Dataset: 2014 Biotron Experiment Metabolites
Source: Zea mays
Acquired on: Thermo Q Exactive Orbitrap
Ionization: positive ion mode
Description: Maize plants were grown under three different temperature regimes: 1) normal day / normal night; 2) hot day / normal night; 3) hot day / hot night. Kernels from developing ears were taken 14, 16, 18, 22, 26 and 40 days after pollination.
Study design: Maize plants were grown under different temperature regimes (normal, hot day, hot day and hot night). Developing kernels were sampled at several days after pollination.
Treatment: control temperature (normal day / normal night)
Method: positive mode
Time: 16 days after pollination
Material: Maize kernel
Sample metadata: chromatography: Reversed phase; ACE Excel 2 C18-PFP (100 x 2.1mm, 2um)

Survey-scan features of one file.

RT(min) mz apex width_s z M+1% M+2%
6.56 172.957 1.3e5 95 - - -
6.56 201.985 4.9e4 99 - - -
6.57 219.080 9.4e4 7 - - -
6.57 240.975 5.4e4 67 - - -
6.57 190.050 5.4e4 3 - - -
6.58 464.082 3.2e5 4 1 13 -
6.58 184.486 9.0e4 100 - - -
6.58 251.518 7.5e4 4 - - -
6.58 152.035 7.3e4 7 - - -
6.58 272.031 6.6e4 5 - - -
6.60 217.547 8.6e4 4 - - -
6.60 90.522 8.1e4 7 - - -
6.60 101.509 6.1e4 39 - - -
6.61 289.550 5.8e4 3 - - -
6.61 235.111 5.5e4 4 - - -
6.62 164.075 4.1e5 6 1 10 -
6.62 322.091 1.5e5 4 - - -
6.62 70.515 5.9e4 76 - - -
6.62 253.118 4.9e4 4 - - -
6.63 138.055 3.8e5 5 - - -
6.64 288.541 3.7e5 4 2 25 -
6.64 167.999 7.9e4 59 - - -
6.64 171.029 4.9e4 3 - - -
6.65 204.087 3.4e5 13 1 9 -
6.65 123.081 1.9e5 32 - - -
6.67 211.049 7.4e4 4 - - -
6.67 108.081 6.7e4 30 - - -
6.67 211.552 4.9e4 6 - - -
6.68 186.076 1.2e5 20 - - -
6.68 226.069 7.2e4 20 - - -
6.68 265.090 5.7e4 6 - - -
6.69 134.064 6.0e4 4 - - -
6.70 130.544 3.4e5 5 - - -
6.70 151.058 2.7e5 5 - - -
6.70 162.565 2.4e5 5 2 16 -
6.70 247.048 1.3e5 4 - - -
6.70 150.039 1.1e5 5 - - -
6.70 139.550 1.0e5 6 - - -
6.70 207.060 8.9e4 5 - - -
6.70 325.089 8.0e4 4 - - -
6.70 202.082 5.9e4 5 - - -
6.71 142.554 1.5e5 6 - - -
6.71 413.141 1.1e5 4 - - -
6.71 121.539 1.1e5 5 - - -
6.71 386.108 1.1e5 3 - - -
6.71 202.045 8.9e4 10 - - -
6.71 114.030 5.7e4 62 - - -
6.71 180.552 5.2e4 3 - - -
6.71 211.096 4.9e4 4 - - -
6.72 232.119 1.2e5 7 - - -
6.72 253.557 6.1e4 3 - - -
6.72 267.078 5.1e4 4 - - -
6.74 102.063 1.2e5 6 - - -
6.74 128.037 1.1e5 10 - - -
6.75 242.100 3.7e5 4 - - -
6.75 176.074 2.8e5 11 - - -
6.75 150.050 2.5e5 4 - - -
6.75 159.055 1.4e5 4 - - -
6.75 148.550 8.9e4 6 - - -
6.75 127.050 6.2e4 8 - - -
6.76 139.544 5.1e5 10 - - -
6.76 170.563 3.7e5 4 - - -
6.76 99.015 3.2e5 43 - - -
6.76 90.508 2.1e5 14 - - -
6.76 102.008 1.6e5 11 - - -
6.76 140.046 7.9e4 11 - - -
6.76 311.074 5.4e4 4 - - -
6.77 216.100 2.9e5 18 - - -
6.77 112.076 2.1e5 13 - - -
6.77 203.139 1.6e5 13 - - -
6.77 241.105 5.4e4 4 - - -
6.78 161.003 1.6e5 92 - - -
6.78 160.058 9.7e4 9 - - -
6.78 104.532 8.7e4 24 - - -
6.78 119.031 5.4e4 8 - - -
6.78 232.094 5.1e4 14 - - -
6.78 191.994 4.8e4 70 - - -
6.80 233.624 2.4e5 6 - - -
6.80 163.997 1.1e5 91 - - -
6.80 90.009 6.0e4 24 - - -
6.80 90.551 6.0e4 6 - - -
6.81 90.507 2.0e5 4 - - -
6.82 140.107 7.9e4 30 - - -
6.82 199.029 6.9e4 74 - - -
6.82 250.094 6.2e4 5 - - -
6.83 432.127 1.7e5 4 - - -
6.84 154.050 9.9e4 5 - - -
6.84 90.549 8.6e4 26 - - -
6.84 109.996 7.7e4 61 - - -
6.84 188.998 7.6e4 84 - - -
6.84 298.114 7.2e4 4 - - -
6.85 155.024 9.7e4 4 - - -
6.85 165.114 9.5e4 19 - - -
6.85 227.103 6.9e4 4 - - -
6.85 90.522 5.2e4 5 - - -
6.87 240.181 4.2e5 12 1 13 -
6.87 195.122 2.5e5 15 - - -
6.87 158.490 1.7e5 72 - - -
6.87 196.095 5.8e4 23 - - -
6.87 175.537 4.8e4 4 - - -
6.88 217.105 6.4e5 16 1 11 -
6.88 190.993 6.0e5 94 - - -
6.88 164.995 3.6e5 94 - - -
6.88 100.030 2.1e5 104 - - -
6.88 247.167 8.2e4 13 - - -
6.89 162.002 1.4e5 89 - - -
6.89 121.972 7.0e4 94 - - -
6.89 189.123 5.5e4 4 - - -
6.90 90.508 2.1e5 6 - - -
6.90 166.123 6.2e4 31 - - -
6.91 183.005 6.8e4 9 - - -
6.91 185.081 5.9e4 6 - - -
6.93 171.065 1.7e5 5 - - -
6.93 111.092 1.4e5 36 - - -
6.93 156.991 9.7e4 81 - - -
6.93 355.102 7.4e4 4 - - -
6.93 192.990 5.6e4 63 - - -
6.94 173.639 2.3e5 6 2 23 -
6.94 227.063 7.5e4 4 - - -
6.94 189.996 6.6e4 81 - - -
6.95 92.523 4.4e5 105 - - -
6.95 142.639 6.5e4 5 - - -
6.96 126.128 2.0e5 31 - - -
6.96 190.144 6.6e4 4 - - -
6.96 83.063 6.1e4 13 - - -
6.99 97.515 3.0e5 89 - - -
6.99 90.507 2.1e5 6 - - -
6.99 77.999 1.5e5 47 - - -
6.99 225.073 5.2e4 12 - - -
7.00 98.014 2.0e5 95 - - -
7.00 176.139 1.1e5 48 - - -
7.00 104.533 1.1e5 18 - - -
7.00 91.505 9.4e4 39 - - -
7.01 203.092 6.4e4 6 - - -
7.01 105.022 5.7e4 41 - - -
7.02 143.040 3.5e5 90 - - -
7.02 166.004 7.7e4 38 - - -
7.03 90.009 1.0e5 45 - - -
7.03 233.059 6.5e4 17 - - -
7.03 110.051 5.5e4 26 - - -
7.04 196.539 9.5e4 4 - - -
7.04 233.967 8.7e4 101 - - -
7.04 234.957 7.8e4 94 - - -
7.06 235.962 1.1e5 107 - - -
7.06 142.948 7.8e4 325 - - -
7.07 72.082 3.7e5 63 - - -
7.07 90.508 2.3e5 5 - - -
7.08 311.123 3.4e5 4 - - -
7.08 126.039 1.0e5 7 - - -
7.08 131.071 8.6e4 6 - - -
7.08 146.552 5.6e4 6 - - -
7.08 205.071 5.5e4 5 - - -
7.09 122.097 7.9e4 25 - - -
7.10 181.163 9.3e4 31 - - -
7.10 219.054 6.4e4 23 - - -
7.12 302.105 6.4e4 4 - - -
7.12 136.041 5.7e4 19 - - -
7.12 137.060 5.4e4 9 - - -
7.13 181.086 3.7e5 4 - - -
7.13 73.533 1.5e5 30 - - -
7.13 82.020 8.5e4 37 - - -
7.14 355.101 3.7e5 4 1 19 -
7.14 171.065 2.3e5 4 - - -
7.14 206.549 1.5e5 4 - - -
7.14 130.086 9.5e4 36 - - -
7.14 312.130 6.8e4 4 - - -
7.14 128.557 4.8e4 24 - - -
7.15 82.023 4.5e5 46 - - -
7.15 128.055 4.1e5 25 - - -
7.16 134.037 4.2e5 5 - - -
7.16 116.547 1.8e5 30 - - -
7.16 83.518 1.8e5 48 - - -
7.16 89.061 1.6e5 23 - - -
7.16 129.055 1.4e5 23 - - -
7.16 104.009 1.1e5 102 - - -
7.16 154.550 9.6e4 5 - - -
7.16 147.065 5.1e4 8 - - -
7.17 90.507 2.2e5 18 - - -
7.17 208.134 2.0e5 11 - - -
7.17 117.091 1.9e5 24 - - -
7.17 191.057 5.8e4 4 - - -
7.17 172.997 5.2e4 31 - - -
7.17 139.051 5.0e4 12 - - -
7.19 239.149 4.9e5 6 1 12 -
7.19 347.133 3.1e5 4 1 14 -
7.19 205.542 2.1e5 4 2 23 -
7.19 256.176 2.0e5 6 - - -
7.19 152.129 1.4e5 24 - - -
7.19 342.177 1.3e5 4 - - -
7.19 210.552 8.9e4 4 - - -
7.19 182.051 5.1e4 4 - - -
7.19 353.085 5.0e4 4 - - -
7.20 178.123 1.9e5 18 1 16 -
7.20 226.055 1.2e5 5 - - -
7.20 223.013 8.2e4 57 - - -
7.20 107.541 8.0e4 18 - - -
7.20 166.098 7.7e4 36 - - -
7.21 183.099 1.8e5 23 - - -
7.21 141.062 5.3e4 12 - - -
7.21 115.087 4.9e4 38 - - -
7.22 130.065 1.3e5 14 - - -
7.22 154.486 8.1e4 23 - - -
7.22 174.034 7.3e4 67 - - -
7.22 171.034 6.5e4 76 - - -
7.23 143.107 1.8e5 23 - - -
7.23 488.688 1.6e5 4 2 55 -
7.23 316.085 1.1e5 4 - - -
7.23 338.775 7.5e4 5 - - -
7.23 125.097 6.7e4 24 - - -
7.23 153.542 6.7e4 4 - - -
7.23 195.066 6.4e4 3 - - -
7.24 218.058 2.9e5 4 2 17 -
7.24 399.059 2.1e5 5 - - -
7.24 334.081 1.3e5 3 - - -
7.24 359.072 1.3e5 5 - - -
7.24 369.027 1.2e5 4 - - -
7.24 186.037 7.6e4 4 - - -
7.24 266.014 6.9e4 3 - - -
7.24 168.065 6.7e4 9 - - -
7.24 199.540 6.7e4 6 - - -
7.24 298.024 6.6e4 4 - - -
7.24 226.020 6.5e4 3 - - -
7.24 180.088 5.6e4 7 - - -
7.24 360.166 4.9e4 3 - - -
7.26 131.011 5.1e4 33 - - -
7.27 261.145 5.2e4 5 - - -
7.28 196.097 2.4e5 4 - - -
7.28 146.039 1.4e5 185 - - -
7.28 323.073 1.0e5 5 - - -
7.28 192.581 5.6e4 4 - - -
7.29 102.029 3.1e5 27 - - -
7.29 285.560 1.8e5 5 2 24 -
7.29 370.114 1.2e5 6 - - -
7.29 532.167 1.1e5 5 - - -
7.29 236.059 9.1e4 4 - - -
7.31 97.992 5.1e5 103 - - -
7.31 82.020 1.0e5 6 - - -
7.31 275.111 5.8e4 7 - - -
7.31 178.533 5.4e4 4 - - -
7.32 91.025 2.2e5 107 - - -
7.32 104.532 1.4e5 24 - - -
7.32 208.061 9.3e4 5 - - -
7.32 116.525 5.8e4 54 - - -
7.33 103.037 1.8e5 49 - - -
7.33 187.107 1.0e5 4 - - -
7.33 111.044 7.7e4 5 - - -
7.33 164.534 4.8e4 4 - - -
7.34 210.110 1.8e5 14 - - -
7.34 73.532 1.7e5 14 - - -
7.34 211.096 1.7e5 5 - - -
7.34 212.040 1.1e5 3 - - -
7.34 186.019 9.5e4 90 - - -
7.34 366.079 9.4e4 4 - - -
7.34 171.560 6.4e4 3 - - -
7.34 170.117 5.2e4 13 - - -
7.34 163.075 5.1e4 3 - - -
7.34 151.006 5.1e4 18 - - -
7.34 156.050 5.0e4 4 - - -
7.35 142.052 1.1e5 5 - - -
7.35 103.532 1.1e5 28 - - -
7.35 182.046 7.3e4 4 - - -
7.35 164.035 6.7e4 4 - - -
7.35 142.505 5.7e4 29 - - -
7.37 102.061 2.4e5 48 - - -
7.37 241.060 7.6e4 5 - - -
7.37 123.092 5.7e4 29 - - -
7.38 193.974 3.1e5 49 - - -
7.38 220.547 1.2e5 5 - - -
7.38 226.952 1.0e5 45 - - -
7.38 383.096 8.6e4 3 - - -
7.40 229.155 1.1e5 11 - - -
7.40 169.009 5.5e4 59 - - -
7.41 138.496 1.2e5 50 - - -
7.41 197.992 1.1e5 75 - - -
7.41 276.988 8.4e4 46 - - -
7.41 109.042 8.2e4 21 - - -
7.42 306.074 1.2e5 6 - - -
7.42 222.110 5.8e4 14 - - -
7.43 300.202 4.7e5 4 1 15 -
7.43 283.175 2.9e5 4 - - -
7.43 285.560 1.8e5 8 - - -
7.43 220.935 1.4e5 51 - - -
7.43 532.168 8.6e4 6 - - -
7.43 204.025 5.4e4 54 - - -
7.43 161.065 5.4e4 4 - - -
7.43 312.943 4.8e4 13 - - -
7.45 136.061 2.2e5 6 - - -
7.45 261.145 1.9e5 4 - - -
7.45 91.505 1.0e5 84 - - -
7.46 72.082 4.1e5 23 - - -
7.46 183.004 6.1e4 28 - - -
7.47 218.985 3.4e5 84 - - -
7.47 296.970 6.3e4 22 - - -
7.47 190.979 5.6e4 38 - - -
7.48 130.510 6.1e5 66 - - -
7.48 141.091 1.2e5 28 - - -
7.48 179.003 1.0e5 45 - - -
7.48 288.921 1.0e5 53 - - -
7.48 174.999 9.5e4 23 - - -
7.50 225.110 2.1e5 16 - - -
7.50 255.944 9.7e4 53 - - -
7.50 154.013 8.6e4 21 - - -
7.50 224.127 6.2e4 10 - - -
7.50 181.072 6.0e4 3 - - -
7.50 91.543 5.6e4 13 - - -
7.50 234.097 5.2e4 4 - - -
7.51 83.518 1.8e5 12 - - -
7.51 146.499 1.2e5 21 - - -
7.51 155.505 1.1e5 50 - - -
7.52 156.042 3.4e5 48 - - -
7.52 79.019 3.4e5 14 - - -
7.52 192.139 2.4e5 9 1 15 -
7.52 106.030 1.7e5 39 - - -
7.52 148.034 8.8e4 89 - - -
7.52 109.990 5.9e4 27 - - -
7.52 260.925 5.1e4 17 - - -
7.53 102.007 2.5e5 29 - - -
7.53 169.555 1.9e5 4 - - -
7.53 149.543 1.2e5 4 - - -
7.53 212.549 7.7e4 4 - - -
7.53 137.534 7.7e4 3 - - -
7.53 396.089 7.1e4 3 - - -
7.53 128.528 7.0e4 4 - - -
7.53 157.028 6.6e4 3 - - -
7.53 123.046 6.0e4 37 - - -
7.53 348.070 5.4e4 4 - - -
7.53 209.946 5.2e4 37 - - -
7.53 367.102 5.2e4 5 - - -
7.53 221.040 5.0e4 3 - - -
7.53 112.029 5.0e4 7 - - -
7.54 212.055 2.3e5 4 - - -
7.54 203.546 1.0e5 3 - - -
7.54 265.143 8.4e4 3 - - -
7.54 126.005 7.7e4 36 - - -
7.54 111.044 7.0e4 5 - - -
7.54 301.119 4.9e4 4 - - -
7.55 208.094 1.2e5 17 - - -
7.57 292.568 1.7e5 3 - - -
7.57 353.085 1.5e5 4 - - -
7.57 113.097 1.4e5 5 - - -
7.57 158.047 9.3e4 5 - - -
7.57 233.096 7.9e4 4 - - -
7.57 391.284 7.5e4 8 - - -
7.57 319.137 6.9e4 5 - - -
7.57 295.522 5.6e4 8 - - -
7.58 234.053 6.1e5 5 2 21 -
7.58 454.067 3.0e5 8 1 27 -
7.58 247.558 2.2e5 7 2 25 -
7.58 434.085 2.0e5 7 - - -
7.58 424.030 1.6e5 5 - - -
7.58 254.565 1.6e5 6 - - -
7.58 226.063 1.2e5 4 - - -
7.58 196.545 1.1e5 5 - - -
7.58 235.031 1.0e5 7 - - -
7.58 212.520 1.0e5 6 - - -
7.58 231.171 9.8e4 12 - - -
7.58 120.045 9.0e4 13 - - -
7.58 138.055 8.1e4 15 - - -
7.58 232.529 8.0e4 6 - - -
7.58 345.130 7.1e4 4 - - -
7.58 186.113 5.3e4 7 - - -
7.59 213.539 6.6e5 6 2 17 -
7.59 84.065 6.3e5 16 - - -
7.59 408.064 5.1e5 5 1 16 -
7.59 470.037 2.0e5 6 1 28 -
7.59 397.074 2.0e5 5 2 41 -
7.59 423.024 2.0e5 5 - - -
7.59 89.108 1.6e5 123 - - -
7.59 432.042 1.6e5 6 1 24 45
7.59 202.565 1.1e5 3 - - -
7.59 252.549 1.0e5 5 - - -
7.59 150.128 1.0e5 22 - - -
7.59 352.103 9.1e4 5 - - -
7.59 190.050 8.7e4 5 - - -
7.59 84.058 8.4e4 7 - - -
7.59 112.038 7.2e4 14 - - -
7.59 554.147 7.1e4 8 - - -
7.59 293.150 6.4e4 6 - - -
7.59 83.041 6.0e4 3 - - -
7.59 592.615 5.9e4 4 - - -
7.59 565.651 5.8e4 4 - - -
7.59 204.160 5.2e4 3 - - -
7.60 415.172 4.0e5 4 1 20 -
7.60 234.034 3.3e5 7 - - -
7.60 227.044 3.1e5 9 2 25 -
7.60 381.099 2.9e5 5 2 41 -
7.60 317.120 2.1e5 3 - - -
7.60 469.029 1.9e5 7 - - -
7.60 449.089 1.8e5 8 - - -
7.60 509.174 1.6e5 3 - - -
7.60 758.189 1.5e5 4 2 80 -
7.60 347.131 1.5e5 3 - - -
7.60 391.081 1.5e5 5 2 30 -
7.60 238.571 1.4e5 7 - - -
7.60 232.035 1.2e5 7 2 50 -
7.60 783.192 1.1e5 5 - - -
7.60 793.135 9.7e4 4 - - -
7.60 792.131 9.3e4 4 - - -
7.60 142.098 8.8e4 14 - - -
7.60 195.063 8.1e4 3 - - -
